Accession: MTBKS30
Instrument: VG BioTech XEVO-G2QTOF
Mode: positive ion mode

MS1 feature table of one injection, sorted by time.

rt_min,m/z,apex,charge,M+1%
4.15,219.174,1.5e3,-,-
4.15,193.159,6.0e2,-,-
4.15,193.157,5.8e2,-,-
4.15,624.282,1.4e3,-,-
4.16,175.148,7.9e2,-,-
4.16,237.187,5.8e2,-,-
4.19,606.277,1.1e3,-,-
4.19,565.211,8.1e2,-,-
4.19,588.260,5.8e2,-,-
4.19,621.346,9.0e2,-,-
4.19,1189.327,6.3e2,1,59
4.20,633.117,7.1e2,-,-
4.20,459.305,1.3e3,-,-
4.20,621.354,1.4e3,-,-
4.21,666.408,6.4e2,1,41
4.21,507.201,6.4e2,1,23
4.21,344.153,8.1e2,-,-
4.21,563.192,6.6e2,-,-
4.22,609.288,1.0e3,1,39
4.22,598.172,9.4e2,-,-
4.22,462.138,7.5e2,-,-
4.22,606.269,6.2e2,-,-
4.22,621.346,1.1e3,-,-
4.23,606.280,6.9e2,-,-
4.23,479.117,5.6e2,-,-
4.23,442.265,2.1e3,-,-
4.23,177.054,9.4e2,-,-
4.23,625.177,1.5e3,1,31
4.23,317.064,1.1e3,-,-
4.23,219.169,6.6e2,-,-
4.23,295.103,1.6e3,-,-
4.23,433.107,6.1e2,-,-
4.23,265.164,7.5e2,-,-
4.24,609.295,1.0e3,-,-
4.24,462.131,6.1e2,1,23
4.24,127.038,8.4e2,-,-
4.24,97.028,6.5e2,-,-
4.24,163.060,8.7e2,-,-
4.24,237.184,7.1e2,-,-
4.24,145.049,1.2e3,1,9
